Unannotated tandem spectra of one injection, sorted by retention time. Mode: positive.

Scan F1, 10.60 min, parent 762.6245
92.099 : 25; 184.074 : 100; 191.102 : 22; 324.150 : 20; 352.900 : 19; 372.101 : 24; 377.272 : 25; 401.262 : 19; 408.200 : 27; 629.261 : 25; 749.025 : 21; 759.661 : 22; 760.439 : 25; 762.619 : 97

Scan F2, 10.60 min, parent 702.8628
183.209 : 24; 184.075 : 23; 226.950 : 100; 228.962 : 23; 255.157 : 20; 294.942 : 25; 362.929 : 60; 428.231 : 20; 459.414 : 27; 473.416 : 21; 582.587 : 24; 632.454 : 21; 700.557 : 29; 700.655 : 20

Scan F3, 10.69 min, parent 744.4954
120.964 : 27; 178.092 : 17; 184.071 : 100; 226.953 : 51; 447.849 : 18; 603.471 : 25; 608.388 : 18; 622.931 : 18; 701.457 : 64; 702.455 : 23; 740.639 : 19; 741.564 : 18; 742.521 : 35; 744.490 : 30

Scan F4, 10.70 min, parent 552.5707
118.973 : 20; 119.086 : 34; 120.977 : 19; 197.143 : 21; 268.299 : 100; 269.304 : 21; 286.307 : 61; 287.343 : 19; 311.290 : 89; 312.254 : 19; 346.262 : 20; 479.299 : 24; 520.532 : 19; 552.569 : 94

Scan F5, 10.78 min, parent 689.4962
168.043 : 9; 226.948 : 17; 289.928 : 7; 352.890 : 7; 356.353 : 6; 362.917 : 9; 378.272 : 7; 577.376 : 18; 619.516 : 7; 622.533 : 15; 623.550 : 10; 649.443 : 10; 686.452 : 11; 689.495 : 100

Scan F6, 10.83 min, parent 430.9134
136.113 : 12; 158.965 : 100; 159.969 : 11; 187.073 : 11; 220.935 : 11; 226.951 : 42; 242.898 : 15; 311.292 : 11; 312.300 : 11; 317.215 : 11; 348.230 : 13; 371.212 : 17; 428.227 : 13; 429.313 : 14

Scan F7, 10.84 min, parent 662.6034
123.044 : 19; 135.004 : 19; 201.165 : 19; 227.217 : 21; 311.293 : 19; 330.241 : 22; 356.351 : 31; 397.232 : 19; 405.304 : 24; 421.344 : 22; 609.403 : 19; 659.523 : 21; 660.589 : 36; 662.600 : 100

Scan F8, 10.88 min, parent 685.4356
195.065 : 78; 206.881 : 42; 226.951 : 49; 241.065 : 46; 241.106 : 40; 344.273 : 43; 540.371 : 38; 577.362 : 94; 618.569 : 49; 682.438 : 46; 682.614 : 57; 683.501 : 40; 683.616 : 59; 685.435 : 100

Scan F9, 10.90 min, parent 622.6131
158.965 : 13; 216.920 : 23; 226.949 : 49; 311.293 : 49; 311.376 : 12; 312.293 : 21; 329.258 : 15; 336.327 : 22; 338.342 : 24; 360.227 : 13; 377.349 : 15; 502.927 : 14; 620.593 : 26; 622.610 : 100

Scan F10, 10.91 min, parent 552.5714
107.965 : 21; 150.041 : 23; 193.211 : 25; 268.298 : 100; 269.304 : 27; 285.277 : 20; 285.828 : 26; 286.308 : 54; 287.316 : 38; 296.331 : 28; 311.294 : 38; 485.278 : 22; 549.336 : 22; 552.564 : 68

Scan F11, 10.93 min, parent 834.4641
92.092 : 16; 226.951 : 67; 356.891 : 15; 362.925 : 64; 397.347 : 15; 406.944 : 16; 430.915 : 100; 498.902 : 28; 591.431 : 16; 689.853 : 17; 766.474 : 40; 766.542 : 16; 767.472 : 21; 768.486 : 31

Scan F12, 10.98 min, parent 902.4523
136.115 : 19; 226.953 : 45; 236.016 : 22; 261.197 : 27; 262.133 : 21; 362.923 : 99; 430.911 : 100; 498.892 : 50; 566.877 : 28; 641.554 : 20; 702.862 : 24; 766.468 : 73; 767.482 : 42; 900.587 : 27

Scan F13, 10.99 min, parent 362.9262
57.950 : 28; 96.107 : 23; 119.086 : 21; 158.965 : 100; 163.063 : 6; 226.957 : 22; 233.153 : 29; 237.109 : 22; 327.104 : 4; 330.144 : 19; 361.165 : 23; 361.191 : 7

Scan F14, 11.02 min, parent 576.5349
131.084 : 68; 133.058 : 43; 151.146 : 49; 187.146 : 45; 215.170 : 54; 226.948 : 53; 233.116 : 45; 233.247 : 50; 258.219 : 48; 263.129 : 48; 274.252 : 100; 275.254 : 52; 293.269 : 65; 334.178 : 53

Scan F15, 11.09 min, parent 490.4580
123.104 : 24; 158.963 : 49; 212.248 : 23; 217.123 : 31; 226.950 : 38; 232.164 : 30; 251.097 : 26; 279.159 : 32; 301.184 : 31; 316.118 : 26; 320.201 : 24; 333.157 : 31; 487.370 : 25; 490.455 : 100

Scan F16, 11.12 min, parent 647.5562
226.947 : 32; 295.092 : 27; 298.910 : 26; 308.854 : 26; 310.906 : 29; 323.130 : 30; 341.313 : 28; 362.916 : 28; 502.882 : 27; 522.390 : 29; 538.879 : 29; 644.515 : 38; 644.582 : 38; 647.557 : 100

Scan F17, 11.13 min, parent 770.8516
158.962 : 15; 184.071 : 69; 226.951 : 100; 362.926 : 56; 430.913 : 46; 431.915 : 10; 498.908 : 12; 702.860 : 14; 703.517 : 12; 704.508 : 13; 766.472 : 19; 767.483 : 36; 767.549 : 11; 768.487 : 21

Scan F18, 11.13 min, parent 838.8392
173.074 : 11; 226.952 : 42; 256.267 : 10; 291.162 : 10; 294.939 : 52; 362.925 : 31; 408.936 : 10; 430.914 : 100; 498.898 : 19; 530.050 : 9; 566.888 : 17; 703.487 : 11; 767.477 : 15; 769.461 : 10

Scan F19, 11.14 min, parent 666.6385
158.962 : 17; 159.117 : 16; 216.915 : 16; 226.953 : 72; 242.920 : 19; 311.291 : 33; 356.351 : 20; 362.924 : 19; 382.365 : 52; 492.429 : 17; 599.521 : 17; 627.487 : 20; 664.613 : 22; 666.634 : 100

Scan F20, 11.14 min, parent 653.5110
106.955 : 13; 137.061 : 18; 161.133 : 18; 226.951 : 48; 295.937 : 14; 379.951 : 15; 461.334 : 16; 519.457 : 15; 621.914 : 16; 647.923 : 15; 650.480 : 16; 651.230 : 15; 651.431 : 15; 653.507 : 100

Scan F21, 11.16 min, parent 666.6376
157.097 : 29; 158.967 : 29; 226.952 : 87; 311.286 : 29; 362.928 : 37; 382.367 : 50; 430.907 : 63; 551.316 : 58; 608.393 : 49; 663.606 : 33; 663.656 : 39; 664.623 : 26; 666.632 : 71; 666.637 : 100

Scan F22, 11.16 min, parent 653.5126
145.100 : 33; 218.147 : 38; 226.950 : 100; 295.143 : 40; 296.991 : 38; 312.047 : 36; 430.902 : 34; 520.183 : 35; 623.477 : 40; 650.153 : 35; 650.427 : 41; 650.914 : 36; 651.482 : 35; 653.515 : 63

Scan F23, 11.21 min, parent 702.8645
153.123 : 5; 158.962 : 11; 164.175 : 6; 169.195 : 5; 198.121 : 5; 226.952 : 100; 227.997 : 6; 286.141 : 5; 311.264 : 6; 362.927 : 25; 430.914 : 7; 636.536 : 5; 663.451 : 7; 687.560 : 6

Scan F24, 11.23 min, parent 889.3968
113.037 : 14; 147.955 : 10; 158.965 : 21; 225.138 : 11; 226.949 : 100; 229.138 : 13; 230.245 : 20; 351.201 : 11; 429.268 : 10; 477.310 : 10; 790.572 : 11; 826.645 : 12; 885.661 : 10; 887.668 : 20

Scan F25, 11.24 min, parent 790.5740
123.104 : 28; 124.085 : 49; 125.087 : 25; 125.106 : 80; 130.159 : 100; 184.073 : 24; 226.949 : 60; 399.200 : 24; 448.910 : 31; 607.513 : 29; 723.578 : 28; 731.496 : 32; 732.497 : 37; 790.572 : 54

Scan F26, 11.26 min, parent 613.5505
207.135 : 15; 216.921 : 16; 226.957 : 13; 270.976 : 12; 285.304 : 12; 296.296 : 11; 298.910 : 11; 329.327 : 11; 366.902 : 16; 597.754 : 12; 611.413 : 12; 611.530 : 17; 611.713 : 16; 613.548 : 100

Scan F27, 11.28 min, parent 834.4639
158.966 : 18; 167.981 : 18; 187.163 : 12; 226.953 : 36; 294.936 : 20; 362.926 : 47; 401.301 : 14; 422.887 : 19; 430.914 : 75; 498.902 : 23; 566.893 : 12; 766.474 : 100; 767.483 : 33; 831.605 : 12

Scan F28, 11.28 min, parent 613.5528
109.061 : 20; 226.947 : 49; 283.271 : 21; 312.324 : 36; 316.964 : 23; 346.328 : 23; 385.245 : 20; 436.299 : 23; 562.348 : 20; 576.387 : 21; 610.533 : 21; 611.383 : 21; 611.557 : 29; 613.553 : 100

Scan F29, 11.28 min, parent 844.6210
109.101 : 28; 133.106 : 31; 135.126 : 35; 182.115 : 28; 182.182 : 28; 226.953 : 45; 249.159 : 34; 363.932 : 30; 435.173 : 30; 498.902 : 30; 500.355 : 38; 784.567 : 29; 788.685 : 29; 844.625 : 100

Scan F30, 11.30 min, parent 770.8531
158.965 : 14; 184.072 : 64; 195.014 : 9; 226.952 : 100; 227.956 : 20; 294.939 : 24; 295.161 : 9; 361.917 : 9; 362.924 : 71; 430.916 : 39; 432.923 : 10; 577.897 : 10; 766.480 : 12; 767.477 : 29

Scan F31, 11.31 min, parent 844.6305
132.982 : 44; 175.121 : 49; 209.133 : 44; 213.028 : 49; 226.952 : 100; 310.917 : 47; 430.908 : 65; 437.183 : 48; 440.338 : 60; 474.374 : 59; 500.360 : 46; 507.147 : 47; 650.422 : 47; 716.619 : 45

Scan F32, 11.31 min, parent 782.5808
122.094 : 22; 123.046 : 22; 123.096 : 20; 125.105 : 18; 158.959 : 21; 184.075 : 100; 226.948 : 23; 405.301 : 46; 430.915 : 30; 431.315 : 20; 452.212 : 20; 647.561 : 39; 648.575 : 22; 782.573 : 20

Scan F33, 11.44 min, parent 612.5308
122.106 : 15; 181.948 : 15; 226.954 : 18; 270.975 : 18; 283.265 : 16; 285.152 : 15; 340.956 : 16; 401.265 : 15; 550.547 : 20; 552.099 : 18; 556.074 : 19; 576.372 : 16; 610.341 : 28; 612.532 : 100

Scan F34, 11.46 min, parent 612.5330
122.985 : 24; 132.066 : 26; 149.099 : 25; 151.912 : 22; 158.982 : 37; 216.918 : 26; 243.941 : 27; 338.932 : 32; 383.186 : 26; 457.361 : 25; 609.331 : 30; 609.366 : 24; 610.518 : 25; 612.533 : 100

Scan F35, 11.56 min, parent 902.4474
226.949 : 86; 362.926 : 73; 430.915 : 100; 431.930 : 17; 498.897 : 52; 566.889 : 28; 567.213 : 20; 602.848 : 19; 619.358 : 22; 620.363 : 16; 766.482 : 69; 767.485 : 47; 832.631 : 18; 899.677 : 22

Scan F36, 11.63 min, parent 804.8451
158.961 : 54; 211.110 : 54; 226.884 : 51; 226.953 : 100; 242.932 : 58; 272.217 : 48; 294.937 : 57; 328.000 : 66; 469.285 : 52; 601.880 : 59; 702.870 : 61; 802.564 : 61; 802.611 : 74; 802.684 : 51

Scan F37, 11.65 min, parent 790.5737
151.073 : 42; 184.071 : 100; 205.048 : 40; 226.953 : 78; 336.060 : 50; 339.181 : 41; 362.927 : 66; 379.911 : 55; 465.517 : 53; 567.426 : 40; 731.495 : 65; 732.502 : 65; 735.500 : 40; 790.571 : 49

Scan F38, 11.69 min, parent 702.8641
147.004 : 6; 158.965 : 14; 223.054 : 6; 226.807 : 6; 226.950 : 100; 227.957 : 11; 228.953 : 9; 253.052 : 6; 267.194 : 6; 294.941 : 21; 311.257 : 11; 362.924 : 32; 430.912 : 25; 655.143 : 6

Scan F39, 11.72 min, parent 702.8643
158.961 : 5; 195.074 : 5; 226.086 : 5; 226.951 : 100; 228.949 : 5; 277.136 : 5; 294.246 : 5; 294.936 : 17; 298.918 : 5; 328.801 : 5; 362.926 : 35; 363.934 : 5; 430.916 : 15; 502.879 : 5

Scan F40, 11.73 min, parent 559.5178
158.965 : 17; 165.089 : 42; 216.922 : 17; 226.952 : 39; 227.968 : 21; 230.934 : 22; 256.258 : 15; 294.833 : 24; 301.219 : 17; 311.945 : 28; 327.176 : 17; 477.781 : 16; 525.322 : 22; 559.516 : 100

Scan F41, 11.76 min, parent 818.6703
129.990 : 24; 184.071 : 31; 225.126 : 23; 226.946 : 69; 320.248 : 29; 362.943 : 25; 440.338 : 28; 638.610 : 100; 639.619 : 35; 640.860 : 22; 656.619 : 74; 685.341 : 24; 748.606 : 26; 756.550 : 31

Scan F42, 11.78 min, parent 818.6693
137.133 : 38; 158.963 : 32; 184.075 : 100; 226.947 : 48; 409.161 : 34; 421.896 : 35; 437.189 : 29; 465.226 : 35; 477.402 : 30; 514.921 : 29; 638.612 : 75; 656.624 : 72; 815.621 : 32; 816.667 : 52

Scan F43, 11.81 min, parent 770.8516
116.903 : 5; 125.000 : 5; 158.964 : 20; 184.072 : 39; 196.078 : 6; 226.950 : 100; 294.941 : 26; 362.928 : 55; 362.989 : 5; 363.932 : 6; 430.914 : 36; 498.896 : 7; 767.481 : 16; 768.477 : 6

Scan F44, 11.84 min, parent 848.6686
187.149 : 58; 196.128 : 50; 210.149 : 41; 226.954 : 93; 358.259 : 41; 430.912 : 60; 440.341 : 96; 476.329 : 51; 500.362 : 78; 501.368 : 55; 592.422 : 41; 756.609 : 48; 788.658 : 50; 846.634 : 100

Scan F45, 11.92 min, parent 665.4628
158.961 : 30; 226.951 : 100; 255.230 : 20; 283.261 : 18; 294.915 : 20; 294.956 : 20; 311.162 : 19; 311.292 : 31; 388.904 : 24; 634.883 : 19; 662.479 : 25; 662.609 : 51; 663.298 : 19; 663.633 : 20

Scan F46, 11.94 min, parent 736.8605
158.964 : 60; 164.007 : 30; 226.952 : 100; 294.938 : 50; 311.005 : 25; 358.738 : 26; 362.921 : 36; 430.918 : 42; 587.852 : 28; 603.478 : 26; 634.868 : 41; 734.390 : 31; 734.500 : 26; 734.552 : 50

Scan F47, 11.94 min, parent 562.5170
90.977 : 13; 123.117 : 10; 137.906 : 11; 158.965 : 39; 226.952 : 100; 352.165 : 11; 359.145 : 11; 362.928 : 10; 380.300 : 9; 419.237 : 10; 433.346 : 9; 558.902 : 10; 560.431 : 10; 562.518 : 54

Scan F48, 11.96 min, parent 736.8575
163.071 : 36; 184.071 : 35; 201.160 : 38; 226.952 : 100; 430.909 : 43; 430.952 : 39; 465.213 : 34; 498.900 : 34; 498.930 : 43; 535.289 : 38; 696.792 : 35; 701.431 : 36; 702.891 : 44; 733.562 : 61

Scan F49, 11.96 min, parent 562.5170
158.962 : 22; 197.132 : 13; 226.951 : 86; 264.273 : 14; 287.121 : 11; 288.086 : 11; 301.361 : 11; 362.928 : 12; 417.304 : 10; 433.417 : 10; 516.457 : 11; 559.396 : 11; 559.431 : 18; 562.516 : 100

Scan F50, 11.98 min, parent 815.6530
123.040 : 36; 158.966 : 40; 161.101 : 37; 215.132 : 44; 216.918 : 36; 226.952 : 100; 270.992 : 36; 338.014 : 38; 341.045 : 37; 381.184 : 37; 624.491 : 38; 756.261 : 38; 758.542 : 37; 815.645 : 87

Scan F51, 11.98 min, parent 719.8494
118.072 : 15; 173.129 : 14; 184.075 : 24; 226.952 : 63; 227.949 : 14; 242.924 : 33; 294.976 : 16; 328.258 : 15; 332.867 : 16; 359.256 : 100; 362.933 : 23; 364.259 : 27; 439.300 : 19; 482.267 : 16

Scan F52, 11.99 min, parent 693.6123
114.904 : 34; 115.088 : 35; 149.131 : 28; 216.922 : 44; 218.921 : 29; 226.950 : 100; 298.919 : 34; 354.891 : 36; 380.329 : 66; 420.883 : 33; 430.910 : 52; 447.900 : 30; 490.828 : 31; 693.615 : 41

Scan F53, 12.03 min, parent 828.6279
197.137 : 22; 216.923 : 21; 226.950 : 37; 227.955 : 29; 254.160 : 23; 295.151 : 22; 420.892 : 30; 547.339 : 22; 634.859 : 21; 765.550 : 21; 824.637 : 28; 825.663 : 36; 826.572 : 30; 828.632 : 100

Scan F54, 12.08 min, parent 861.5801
135.111 : 27; 209.130 : 36; 226.951 : 100; 241.169 : 39; 374.161 : 32; 403.325 : 28; 430.915 : 28; 521.132 : 32; 682.637 : 27; 773.517 : 34; 793.615 : 39; 817.374 : 29; 858.672 : 32; 859.635 : 28

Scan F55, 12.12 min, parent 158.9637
90.261 : 27; 91.189 : 47; 131.062 : 28; 145.077 : 100

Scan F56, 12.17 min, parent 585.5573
125.064 : 13; 135.006 : 14; 203.028 : 16; 226.951 : 100; 230.065 : 17; 279.109 : 17; 289.238 : 15; 301.215 : 21; 311.127 : 17; 430.906 : 15; 518.481 : 19; 519.548 : 16; 582.885 : 13; 583.288 : 21

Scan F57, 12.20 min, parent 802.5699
123.046 : 31; 158.963 : 51; 181.978 : 28; 226.951 : 100; 257.967 : 28; 294.939 : 34; 305.174 : 28; 352.933 : 30; 362.925 : 37; 363.932 : 28; 430.916 : 27; 547.696 : 27; 743.498 : 49; 744.499 : 29

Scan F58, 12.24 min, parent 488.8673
127.149 : 39; 158.965 : 54; 194.086 : 28; 216.920 : 30; 217.083 : 32; 226.953 : 100; 261.143 : 28; 270.969 : 30; 283.148 : 27; 298.179 : 33; 329.097 : 36; 347.745 : 30; 362.928 : 43; 401.916 : 34

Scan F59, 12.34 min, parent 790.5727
124.088 : 37; 158.963 : 56; 184.072 : 88; 216.915 : 30; 226.950 : 97; 226.992 : 30; 300.167 : 34; 362.921 : 35; 638.355 : 41; 730.506 : 39; 731.495 : 100; 733.498 : 41; 787.556 : 39; 790.569 : 32

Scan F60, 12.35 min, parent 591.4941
117.058 : 9; 226.950 : 14; 230.926 : 7; 303.190 : 7; 312.323 : 14; 314.272 : 8; 320.896 : 9; 368.913 : 7; 455.293 : 8; 489.450 : 9; 550.391 : 8; 588.484 : 8; 589.741 : 10; 591.493 : 100

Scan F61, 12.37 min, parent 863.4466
90.979 : 12; 158.965 : 15; 226.951 : 100; 227.956 : 13; 248.739 : 8; 279.095 : 6; 294.935 : 10; 384.270 : 6; 459.922 : 6; 634.891 : 7; 859.597 : 6; 860.619 : 7; 860.657 : 6; 861.904 : 6

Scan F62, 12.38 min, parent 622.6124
121.062 : 25; 158.963 : 49; 216.931 : 24; 226.953 : 27; 284.911 : 32; 290.854 : 27; 292.178 : 24; 311.295 : 36; 312.296 : 38; 375.243 : 26; 405.232 : 25; 594.642 : 26; 601.061 : 24; 622.611 : 100

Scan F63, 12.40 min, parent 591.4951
85.925 : 3; 105.067 : 3; 121.056 : 3; 226.953 : 6; 265.134 : 4; 311.295 : 3; 312.326 : 6; 335.230 : 3; 335.259 : 4; 385.203 : 3; 446.399 : 3; 508.734 : 3; 589.343 : 3; 591.495 : 100

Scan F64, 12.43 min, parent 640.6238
76.065 : 20; 226.952 : 26; 247.170 : 14; 263.117 : 17; 285.005 : 17; 299.974 : 18; 311.292 : 31; 333.237 : 14; 439.196 : 13; 446.071 : 17; 597.313 : 14; 609.409 : 23; 623.617 : 15; 640.625 : 100

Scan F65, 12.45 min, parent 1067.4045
226.954 : 81; 227.970 : 19; 294.935 : 32; 329.154 : 17; 337.159 : 17; 362.926 : 100; 430.912 : 73; 431.935 : 22; 498.900 : 46; 566.884 : 14; 591.487 : 20; 798.666 : 15; 852.882 : 15; 1062.786 : 18

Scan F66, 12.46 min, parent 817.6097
109.101 : 34; 151.068 : 30; 226.948 : 100; 251.050 : 34; 430.910 : 48; 507.299 : 33; 566.889 : 39; 591.484 : 32; 734.708 : 29; 756.491 : 31; 790.570 : 29; 796.823 : 29; 815.016 : 29; 817.603 : 75

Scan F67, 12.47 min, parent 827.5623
90.977 : 17; 158.965 : 18; 186.120 : 18; 226.951 : 46; 354.876 : 20; 419.970 : 20; 420.883 : 34; 623.244 : 20; 670.623 : 20; 759.573 : 100; 760.582 : 58; 760.626 : 19; 761.565 : 18; 824.765 : 20

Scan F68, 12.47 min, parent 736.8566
184.074 : 30; 226.951 : 100; 253.071 : 77; 279.129 : 27; 362.926 : 61; 371.906 : 34; 430.910 : 44; 498.901 : 52; 566.902 : 42; 601.201 : 27; 634.861 : 39; 638.873 : 32; 661.671 : 25; 734.621 : 35

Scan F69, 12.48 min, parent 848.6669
119.086 : 41; 169.097 : 42; 175.142 : 73; 187.149 : 91; 226.952 : 100; 259.157 : 44; 294.938 : 64; 352.896 : 60; 430.905 : 65; 500.363 : 90; 501.357 : 67; 591.515 : 42; 592.502 : 42; 782.574 : 50

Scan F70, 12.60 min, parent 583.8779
107.963 : 21; 174.937 : 26; 226.952 : 100; 234.113 : 20; 242.923 : 46; 242.944 : 20; 243.934 : 28; 244.936 : 21; 339.009 : 24; 449.319 : 21; 547.347 : 19; 548.315 : 17; 554.256 : 19; 581.642 : 20

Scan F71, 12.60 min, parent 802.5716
52.964 : 39; 158.966 : 41; 217.892 : 37; 226.950 : 100; 227.952 : 35; 293.277 : 33; 300.043 : 32; 362.922 : 51; 430.913 : 97; 431.931 : 34; 459.038 : 33; 498.893 : 36; 567.918 : 33; 802.573 : 50

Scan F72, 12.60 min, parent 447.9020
96.106 : 51; 110.106 : 61; 180.983 : 100; 181.040 : 58; 188.980 : 70; 263.184 : 55; 289.180 : 70; 293.110 : 77; 341.199 : 56; 389.304 : 78; 401.194 : 53; 445.293 : 55; 446.242 : 55; 446.364 : 53

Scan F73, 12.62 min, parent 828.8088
177.085 : 39; 184.071 : 37; 226.952 : 100; 338.343 : 36; 345.034 : 45; 352.893 : 45; 420.877 : 80; 430.915 : 54; 488.876 : 38; 502.874 : 40; 559.033 : 40; 566.919 : 35; 709.126 : 35; 766.469 : 36

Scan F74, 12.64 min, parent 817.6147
123.113 : 27; 124.044 : 24; 185.079 : 31; 226.949 : 32; 232.118 : 34; 353.745 : 24; 362.933 : 24; 431.927 : 24; 753.764 : 26; 756.540 : 33; 756.595 : 24; 757.501 : 32; 815.545 : 24; 817.614 : 100

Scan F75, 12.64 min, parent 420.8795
137.052 : 36; 146.979 : 35; 171.115 : 29; 193.090 : 36; 216.916 : 39; 226.951 : 40; 267.113 : 30; 321.154 : 44; 346.196 : 36; 350.286 : 29; 353.427 : 31; 358.305 : 33; 419.226 : 51; 419.276 : 100

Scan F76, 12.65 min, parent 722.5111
93.072 : 31; 109.101 : 33; 226.954 : 100; 242.924 : 50; 243.942 : 30; 279.260 : 46; 359.257 : 84; 362.921 : 78; 364.255 : 39; 365.272 : 30; 370.201 : 35; 430.912 : 45; 685.441 : 73; 685.540 : 42

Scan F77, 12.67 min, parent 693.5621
83.871 : 21; 158.987 : 29; 216.922 : 22; 226.953 : 100; 283.319 : 21; 296.118 : 17; 311.306 : 18; 352.898 : 28; 362.920 : 30; 420.885 : 20; 426.094 : 18; 511.442 : 20; 538.587 : 28; 693.569 : 49

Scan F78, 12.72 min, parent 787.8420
184.069 : 26; 185.074 : 30; 226.949 : 100; 242.923 : 51; 264.140 : 29; 311.930 : 27; 379.924 : 31; 380.129 : 25; 419.326 : 33; 430.913 : 33; 570.871 : 31; 576.731 : 32; 731.500 : 78; 785.672 : 27

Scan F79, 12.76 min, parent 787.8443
122.099 : 29; 123.097 : 26; 125.113 : 29; 184.075 : 69; 226.952 : 47; 232.898 : 32; 242.929 : 46; 311.018 : 31; 362.920 : 63; 363.944 : 26; 534.410 : 27; 607.588 : 26; 709.368 : 100; 731.498 : 31

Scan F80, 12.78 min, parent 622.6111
129.990 : 25; 152.856 : 27; 158.963 : 36; 216.921 : 23; 226.949 : 66; 226.979 : 24; 237.225 : 22; 311.294 : 39; 312.323 : 24; 349.159 : 24; 352.885 : 23; 491.243 : 26; 619.399 : 25; 622.610 : 100

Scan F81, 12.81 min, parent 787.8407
158.965 : 72; 175.957 : 47; 226.947 : 89; 234.875 : 43; 282.061 : 45; 362.925 : 100; 379.919 : 60; 430.913 : 52; 447.905 : 96; 498.904 : 48; 709.418 : 94; 731.494 : 95; 733.501 : 52; 785.451 : 46

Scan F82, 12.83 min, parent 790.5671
124.088 : 42; 155.124 : 53; 184.072 : 54; 226.946 : 67; 376.658 : 47; 379.904 : 43; 419.277 : 46; 430.923 : 47; 586.526 : 51; 709.384 : 68; 723.494 : 41; 731.497 : 67; 732.496 : 74; 790.572 : 100

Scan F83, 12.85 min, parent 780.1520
82.017 : 26; 122.095 : 26; 135.057 : 27; 184.073 : 100; 226.949 : 39; 248.084 : 27; 294.933 : 33; 318.297 : 25; 362.928 : 41; 379.923 : 29; 430.911 : 37; 764.537 : 24; 778.557 : 40; 780.150 : 90

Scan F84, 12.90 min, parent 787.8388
123.088 : 31; 184.074 : 31; 206.126 : 27; 226.956 : 73; 242.928 : 38; 294.943 : 27; 311.925 : 44; 362.923 : 100; 379.912 : 57; 430.906 : 43; 474.950 : 35; 731.505 : 89; 732.492 : 28; 741.364 : 29

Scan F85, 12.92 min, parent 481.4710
138.062 : 39; 230.932 : 26; 240.232 : 100; 241.237 : 26; 242.251 : 32; 243.248 : 28; 252.236 : 30; 259.881 : 23; 277.182 : 27; 342.137 : 23; 349.315 : 24; 412.968 : 24; 456.787 : 25; 479.195 : 28

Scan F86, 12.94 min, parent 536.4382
56.034 : 54; 109.103 : 57; 119.087 : 57; 133.111 : 55; 145.105 : 100; 157.101 : 71; 158.960 : 79; 199.145 : 72; 209.131 : 60; 211.145 : 99; 225.160 : 56; 237.161 : 81; 243.236 : 54; 357.257 : 54

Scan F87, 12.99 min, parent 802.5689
137.133 : 22; 145.097 : 23; 146.048 : 26; 158.965 : 25; 226.952 : 100; 294.944 : 22; 297.784 : 26; 362.924 : 55; 362.966 : 22; 430.911 : 51; 431.919 : 29; 621.516 : 27; 661.824 : 21; 745.566 : 24

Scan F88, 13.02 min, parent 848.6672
184.074 : 31; 185.133 : 33; 210.135 : 32; 226.950 : 100; 227.901 : 33; 250.212 : 32; 276.186 : 35; 362.936 : 57; 430.915 : 47; 430.964 : 31; 441.361 : 32; 500.353 : 56; 501.349 : 47; 702.888 : 36

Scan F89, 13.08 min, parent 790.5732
158.964 : 26; 184.073 : 51; 226.950 : 89; 286.828 : 23; 311.926 : 24; 430.913 : 33; 589.425 : 20; 607.508 : 30; 619.016 : 19; 633.590 : 19; 705.475 : 20; 731.495 : 100; 732.506 : 24; 790.570 : 99

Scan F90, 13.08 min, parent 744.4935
164.010 : 77; 184.073 : 38; 226.951 : 56; 271.041 : 25; 279.266 : 43; 417.235 : 27; 563.537 : 29; 603.481 : 36; 610.848 : 28; 678.597 : 48; 701.450 : 100; 702.447 : 45; 703.450 : 26; 744.494 : 60

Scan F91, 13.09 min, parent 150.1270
105.956 : 20; 110.061 : 28; 111.115 : 22; 119.057 : 18; 120.088 : 23; 121.085 : 30; 122.969 : 14; 123.966 : 19; 132.059 : 20; 133.065 : 20; 134.113 : 17; 135.103 : 100; 136.106 : 35; 150.128 : 30

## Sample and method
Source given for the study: Bryozoan and Tunicates
Acquired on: maXis
Study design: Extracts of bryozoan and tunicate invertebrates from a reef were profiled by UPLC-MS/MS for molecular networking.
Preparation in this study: Invertebrate extracts analysed by UPLC-MS/MS on a maXis instrument.
Method: UPLC-MS/MS, maXis
Material: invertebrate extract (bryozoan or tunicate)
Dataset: Moorea Reef Invertebrate Interactions UPLC MS/MS
